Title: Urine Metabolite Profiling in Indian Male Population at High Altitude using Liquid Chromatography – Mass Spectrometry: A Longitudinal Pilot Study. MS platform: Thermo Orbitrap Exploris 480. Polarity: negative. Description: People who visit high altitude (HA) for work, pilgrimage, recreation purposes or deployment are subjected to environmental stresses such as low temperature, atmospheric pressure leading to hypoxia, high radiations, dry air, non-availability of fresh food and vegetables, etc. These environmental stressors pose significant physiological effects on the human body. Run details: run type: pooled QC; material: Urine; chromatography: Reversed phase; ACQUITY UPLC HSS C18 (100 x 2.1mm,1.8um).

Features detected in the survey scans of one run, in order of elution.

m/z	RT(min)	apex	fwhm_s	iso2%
427.0171	1.56	2.5e6	9	-
308.0798	1.56	2.4e6	8	-
128.0350	1.58	1.7e7	11	-
129.0554	1.58	3.1e6	7	-
226.3900	1.58	2.5e6	10	-
147.0658	1.59	1.6e7	14	-
715.0401	1.59	8.1e6	5	-
475.0467	1.59	4.0e6	4	-
736.0767	1.59	3.7e6	5	-
176.9856	1.59	3.6e6	6	-
454.0102	1.59	2.9e6	4	-
357.9893	1.61	1.2e7	13	-
524.0515	1.61	8.5e6	5	-
217.9756	1.61	7.4e6	13	7
619.0189	1.61	6.0e6	6	10
323.9841	1.61	3.6e6	7	-
339.9787	1.61	3.1e6	6	-
590.0797	1.61	2.9e6	9	-
180.0656	1.61	2.6e6	10	-
173.9860	1.61	2.6e6	14	-
1046.1113	1.61	2.6e6	5	-
261.0217	1.61	2.4e6	5	-
233.0592	1.61	2.3e6	8	-
782.0818	1.63	1.9e7	5	-
133.0503	1.63	1.0e7	19	-
230.0661	1.63	6.0e6	9	-
785.0814	1.63	5.9e6	5	-
543.0339	1.63	5.1e6	9	-
1043.1114	1.63	4.5e6	5	-
530.1064	1.63	3.6e6	5	-
1015.1170	1.63	2.9e6	4	-
757.0861	1.63	2.6e6	5	-
173.0085	1.64	1.7e7	12	-
754.0869	1.64	1.3e7	5	16
496.0567	1.64	5.6e6	5	-
726.0923	1.64	5.5e6	4	-
591.0243	1.64	5.3e6	5	-
159.0657	1.64	3.9e6	15	-
645.1267	1.64	3.9e6	6	-
525.0832	1.64	3.8e6	8	-
522.0830	1.64	3.1e6	5	-
201.0873	1.64	3.0e6	9	-
710.0975	1.64	2.9e6	4	-
449.1031	1.64	2.6e6	7	-
477.0623	1.66	9.8e6	6	10
465.0624	1.66	7.0e6	5	-
384.0967	1.66	3.6e6	6	-
738.0925	1.66	2.7e6	6	-
177.0220	1.66	2.6e6	15	-
563.0293	1.66	2.3e6	5	-
145.0502	1.67	4.1e6	20	-
694.1683	1.67	2.3e6	5	-
103.0399	1.69	1.5e7	7	-
534.1555	1.69	4.9e6	6	-
302.0505	1.69	4.4e6	9	-
531.1054	1.69	2.4e6	7	-
580.0956	1.71	7.6e6	6	-
379.9711	1.71	3.8e6	11	-
282.0043	1.71	3.7e6	13	-
606.1700	1.71	3.3e6	6	-
488.1688	1.71	2.3e6	11	-
102.0558	1.72	9.4e6	7	-
264.0536	1.72	8.1e6	15	-
345.1401	1.72	7.6e6	13	-
417.0329	1.72	7.0e6	10	-
187.0241	1.72	6.1e6	14	-
280.0850	1.72	5.8e6	6	-
148.9909	1.72	3.7e6	5	-
165.0187	1.72	3.3e6	8	-
443.1071	1.72	3.1e6	12	-
126.0557	1.72	2.5e6	7	-
237.0065	1.72	2.2e6	7	-
143.0345	1.74	9.8e6	3	-
186.0765	1.74	5.6e6	9	-
639.1390	1.74	4.6e6	6	-
128.0350	1.75	1.5e7	9	-
173.0924	1.75	7.9e6	3	-
317.0978	1.75	4.2e6	8	-
193.0346	1.75	3.6e6	10	-
196.0100	1.75	3.4e6	5	-
297.1179	1.75	3.3e6	6	-
476.1324	1.75	2.4e6	6	-
157.0500	1.75	2.3e6	22	-
173.0449	1.77	2.6e6	36	-
215.0951	1.77	2.4e6	5	-
535.1331	1.77	2.3e6	6	-
226.3884	1.77	2.3e6	9	-
450.0151	1.77	2.2e6	4	-
535.1760	1.79	1.3e7	7	-
143.0345	1.79	9.4e6	5	-
509.0587	1.79	6.1e6	6	-
542.0445	1.79	5.4e6	4	-
161.0449	1.79	5.1e6	10	-
313.0700	1.79	3.8e6	7	-
286.9525	1.79	3.0e6	5	-
109.0293	1.79	2.9e6	5	-
308.9345	1.79	2.8e6	6	-
173.0925	1.80	1.5e7	5	-
119.0347	1.80	1.4e7	8	-
405.0956	1.80	1.2e7	5	-
